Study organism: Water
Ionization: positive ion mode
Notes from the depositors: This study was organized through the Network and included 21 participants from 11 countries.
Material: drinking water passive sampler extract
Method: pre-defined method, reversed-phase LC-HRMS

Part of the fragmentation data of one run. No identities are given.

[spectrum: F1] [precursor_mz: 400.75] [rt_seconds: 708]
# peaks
72.080   27
106.085   4
310.306   5
354.339   44
354.355   6
355.336   8
355.341   8
372.346   100
373.349   17
373.354   19
373.360   11
374.353   5
377.257   16
377.262   26
377.276   7
378.264   8
378.275   5

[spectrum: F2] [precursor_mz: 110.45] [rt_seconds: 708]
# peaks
55.052   8
58.064   100
59.072   28
62.927   17
62.952   4
62.959   6
62.961   13
62.963   10
64.924   5
64.926   5
65.038   8
66.033   4
67.053   7
77.036   9
79.053   5
80.972   43
91.052   5
91.055   4
93.043   7
93.047   5
98.980   6
98.985   5

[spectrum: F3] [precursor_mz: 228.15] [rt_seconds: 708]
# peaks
55.053   90
55.055   31
57.068   43
58.064   34
69.068   49
77.038   76
77.041   38
79.052   61
79.055   50
81.069   43
91.050   55
91.054   96
93.069   100
95.083   44
95.087   36
98.980   60
98.983   90
98.987   33
105.067   49
105.070   58
107.045   46
107.048   43
107.082   37
119.083   45
119.086   36
121.063   38
121.100   35
131.083   37
133.098   37
137.095   35
161.094   41
165.052   41
212.197   66
212.205   40
224.131   33
226.092   31

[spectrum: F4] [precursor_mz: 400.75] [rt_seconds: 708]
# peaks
72.079   24
88.073   4
354.334   35
354.339   39
355.341   9
372.349   100
373.352   26
377.260   19
378.267   6

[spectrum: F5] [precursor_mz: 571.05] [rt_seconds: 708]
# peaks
142.937   15
164.915   38
164.920   43
164.924   26
306.851   17
306.856   22
311.112   33
311.122   92
311.127   100
311.140   26
312.119   18
312.128   19
313.124   15
327.098   18
327.103   22
511.267   17
513.234   17
513.250   15
515.259   29
515.271   17
517.220   17
517.246   16
519.227   15
521.225   16
525.220   17
525.249   22
525.261   22
525.287   28
529.226   16
529.242   15
529.252   18
537.253   16
547.144   22
552.361   16
553.272   16
555.268   15

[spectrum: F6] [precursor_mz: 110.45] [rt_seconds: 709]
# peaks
51.021   5
55.052   9
58.064   100
59.072   28
62.927   15
62.954   5
62.960   9
62.962   10
64.925   6
65.036   7
67.054   6
77.037   6
79.053   5
80.972   42
91.050   4
93.042   8
98.980   5

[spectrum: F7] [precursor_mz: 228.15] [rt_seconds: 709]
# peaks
55.052   86
57.068   64
58.064   31
67.051   56
67.054   44
69.068   35
77.037   85
79.052   76
81.067   40
81.069   48
91.051   70
91.054   100
93.067   95
95.083   44
98.982   92
105.064   38
105.067   77
105.070   61
107.045   35
107.081   32
107.087   39
119.045   33
119.082   50
119.086   35
120.050   36
121.062   46
131.081   39
131.084   33
133.096   38
133.100   39
142.072   34
159.113   37
165.054   36
212.195   43
212.201   61
224.127   38

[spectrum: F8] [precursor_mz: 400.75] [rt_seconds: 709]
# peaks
72.079   15
88.074   5
354.334   37
355.336   8
355.341   8
355.346   5
372.346   100
373.349   18
377.260   12
377.271   10

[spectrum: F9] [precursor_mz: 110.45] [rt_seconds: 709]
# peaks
55.052   9
58.064   100
59.072   32
59.076   5
62.929   21
62.956   9
62.962   13
64.925   6
65.037   8
66.033   5
67.053   7
77.037   7
79.053   6
80.972   53
91.052   5
93.043   9
93.047   5
98.981   6
98.983   7

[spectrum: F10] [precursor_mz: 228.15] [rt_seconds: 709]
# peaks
55.052   100
55.055   45
57.068   59
58.064   48
67.053   45
69.069   34
77.034   44
77.038   72
79.052   53
81.066   32
81.068   50
91.051   76
91.055   62
93.069   94
95.083   42
98.982   77
98.985   68
103.052   34
105.068   69
107.048   38
109.099   44
111.042   44
119.083   65
121.063   38
121.066   34
128.060   47
129.067   47
131.086   35
133.098   39
133.101   40
143.083   41
155.067   40
155.070   42
165.056   46
165.070   33
212.201   45

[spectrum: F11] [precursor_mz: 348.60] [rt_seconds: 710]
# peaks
57.067   11
57.069   20
69.069   14
70.062   12
71.083   17
73.046   13
81.067   13
88.074   26
88.077   19
95.084   12
98.982   100
102.088   20
102.091   16
106.084   24
119.083   13
123.112   14
157.099   11
164.915   11
164.921   15
171.118   13
197.132   12
203.051   22
203.057   28
210.106   14
310.301   13
310.308   20
326.958   12
326.963   13
326.968   13
327.072   13
331.188   14
336.240   12
336.245   12
336.250   17
343.073   11
343.195   11

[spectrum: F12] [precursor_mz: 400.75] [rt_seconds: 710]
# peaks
72.079   14
354.334   37
355.336   10
355.344   7
355.349   5
372.346   100
373.347   18
373.355   20
377.257   12
377.263   13
377.268   10

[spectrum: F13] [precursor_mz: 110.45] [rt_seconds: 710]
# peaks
55.052   9
58.064   100
59.072   29
62.927   17
62.959   6
62.962   10
62.964   6
64.925   5
65.038   7
67.053   8
77.036   7
77.038   7
79.052   5
80.972   36
91.054   5
93.043   7
93.046   5
98.982   7

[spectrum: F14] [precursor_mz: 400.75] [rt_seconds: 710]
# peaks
72.079   17
88.075   5
354.336   44
355.336   9
355.344   8
355.349   5
372.349   100
373.352   21
377.249   4
377.257   10
377.265   12
377.271   9

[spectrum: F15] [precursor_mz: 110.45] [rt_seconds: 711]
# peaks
51.021   4
55.052   12
58.064   100
59.072   28
62.927   26
62.960   8
62.962   11
62.964   4
64.925   5
64.927   5
65.037   6
65.039   5
67.052   5
77.036   5
77.039   7
79.052   5
80.972   39
91.051   4
91.054   5
93.043   9
98.982   6

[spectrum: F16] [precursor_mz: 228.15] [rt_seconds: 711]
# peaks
55.053   73
57.068   60
58.063   36
67.053   46
77.037   69
77.039   64
79.055   62
81.068   56
83.047   52
83.049   40
91.048   40
91.051   82
91.054   66
93.067   100
95.082   53
95.085   43
98.979   65
98.983   81
103.052   50
105.066   51
105.068   60
105.071   59
107.049   37
107.084   47
119.083   63
119.086   36
120.054   37
121.060   38
121.063   38
129.069   35
131.049   50
131.081   36
131.084   37
133.098   39
165.052   41
224.127   42

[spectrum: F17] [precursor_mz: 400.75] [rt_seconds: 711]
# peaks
72.080   14
88.073   4
88.077   6
102.090   4
106.085   4
354.334   38
354.339   45
355.341   11
372.346   100
373.346   22
373.360   13
377.254   6
377.265   10

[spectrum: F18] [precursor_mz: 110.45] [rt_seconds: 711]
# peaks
51.021   4
55.051   5
55.053   7
58.064   100
59.072   33
62.927   20
62.957   4
62.960   6
62.962   7
64.924   5
64.926   5
65.036   10
67.052   6
77.036   5
77.038   5
79.053   5
80.972   32
91.055   6
93.043   8
93.046   5
98.980   5

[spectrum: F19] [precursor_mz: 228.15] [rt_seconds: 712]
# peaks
55.052   87
57.068   61
58.063   42
67.052   45
67.054   51
69.069   53
77.036   79
79.051   62
79.053   59
81.067   55
81.069   41
83.047   46
91.054   88
93.067   95
93.071   70
95.082   44
95.085   75
98.980   100
98.983   81
103.052   45
105.066   60
105.070   80
107.048   71
107.087   51
111.041   57
117.067   37
119.082   52
119.086   47
120.052   41
121.062   41
128.061   43
129.067   42
131.047   67
143.082   49
155.070   39
156.091   44

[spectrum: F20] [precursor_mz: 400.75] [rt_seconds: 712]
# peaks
57.069   5
72.080   18
88.075   4
354.334   30
354.339   36
354.352   5
355.341   10
372.346   100
373.346   17
373.352   17
377.262   10
377.276   4

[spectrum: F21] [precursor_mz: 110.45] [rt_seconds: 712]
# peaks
51.023   4
55.053   9
58.064   100
59.072   28
62.928   20
62.933   5
62.960   6
62.962   7
64.926   6
65.036   8
65.039   5
67.053   8
77.036   7
77.038   7
79.052   5
80.972   25
91.051   6
91.055   4
93.043   7
98.985   5

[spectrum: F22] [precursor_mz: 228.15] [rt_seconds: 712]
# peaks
55.051   76
55.055   56
57.069   73
58.065   46
67.052   58
77.037   69
77.039   65
79.053   73
81.068   54
91.052   100
93.066   64
93.069   90
95.082   57
95.085   50
98.982   71
105.067   53
105.070   47
107.046   38
107.084   46
109.098   44
111.042   41
119.050   42
119.082   59
121.062   59
121.100   38
128.059   41
129.069   49
131.046   46
131.051   73
131.083   37
145.097   42
145.100   39
155.067   37
155.070   43
165.050   39
165.056   43

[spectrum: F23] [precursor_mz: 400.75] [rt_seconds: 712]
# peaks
72.079   14
72.082   12
88.073   5
88.075   5
106.085   7
164.919   8
310.303   4
310.308   4
310.318   4
354.326   22
354.333   52
355.336   12
355.341   19
372.346   100
372.370   4
373.338   13
373.344   25
373.352   28
377.246   5
377.262   16
378.261   5
378.272   4

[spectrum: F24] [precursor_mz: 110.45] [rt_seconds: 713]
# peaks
51.022   5
53.037   4
55.052   11
58.064   100
59.072   31
62.927   28
62.961   7
64.924   6
64.926   7
65.037   8
66.033   4
67.050   4
67.052   10
69.042   5
77.037   9
77.039   6
79.053   6
80.972   27
91.052   6
93.043   9
98.982   4

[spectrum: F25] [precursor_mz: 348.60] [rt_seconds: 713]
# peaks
57.069   31
88.074   20
98.980   100
98.983   96
98.987   34
107.084   18
109.101   23
135.078   16
135.115   19
159.115   17
164.913   19
164.919   35
173.094   20
175.072   17
194.108   17
203.045   28
203.049   31
203.055   28
210.106   20
310.303   18
326.955   28
326.963   19
326.971   21
327.067   17
327.075   36
327.085   28
327.964   24
328.086   18
333.206   18
333.217   17
334.230   17
335.208   19
336.247   54
336.253   38
336.258   28
343.184   19

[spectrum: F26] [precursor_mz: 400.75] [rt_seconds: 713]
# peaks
70.062   5
72.079   23
72.081   19
72.083   9
88.073   12
102.090   6
106.085   5
159.120   4
164.917   15
164.920   13
164.926   6
306.851   5
327.075   10
327.082   5
354.323   20
354.333   48
354.339   49
354.344   26
355.341   19
355.352   5
372.346   100
372.368   14
373.341   14
373.352   24
373.357   17
373.365   8
374.361   5
377.254   13
377.260   16
377.265   13
377.273   11
377.279   10
378.266   6
378.272   5
397.189   5
399.206   6

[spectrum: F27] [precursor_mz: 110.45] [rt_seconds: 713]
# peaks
55.052   9
58.064   100
59.071   31
62.928   21
64.925   6
65.035   6
65.037   7
67.052   6
77.036   7
77.038   10
79.053   6
80.971   14
80.973   13
91.054   5
93.042   8

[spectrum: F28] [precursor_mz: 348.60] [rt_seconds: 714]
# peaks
73.045   23
98.982   100
98.985   68
119.083   17
164.915   22
164.919   22
164.922   21
164.928   25
173.092   17
185.040   18
185.129   18
203.049   29
203.055   19
203.059   46
210.112   22
213.129   19
326.960   18
326.968   19
327.070   32
327.075   47
327.082   30
327.087   25
331.193   18
331.198   18
333.145   19
333.201   21
333.222   18
335.224   24
336.240   38
336.245   30
336.253   32
336.258   27
337.249   26
337.255   18
341.205   23
343.187   23

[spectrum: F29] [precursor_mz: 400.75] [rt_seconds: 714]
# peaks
72.076   17
72.080   23
88.073   8
88.075   9
106.082   9
164.917   22
164.924   16
164.928   11
186.910   8
306.856   8
327.072   13
354.333   45
354.344   37
355.336   14
355.341   11
355.352   10
372.330   25
372.343   100
372.351   87
373.194   8
373.211   9
373.341   17
373.349   25
373.354   18
374.350   10
375.204   8
377.241   7
377.260   25
377.265   19
377.271   14
377.279   9
381.193   9
385.228   8
389.211   7
393.240   7
399.178   9

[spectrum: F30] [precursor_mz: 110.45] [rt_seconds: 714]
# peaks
51.020   4
55.052   8
58.064   100
59.072   31
62.928   21
62.962   8
64.925   6
65.037   7
67.053   10
77.037   8
79.052   6
80.972   16
91.052   5
91.055   4
93.040   5
93.043   7
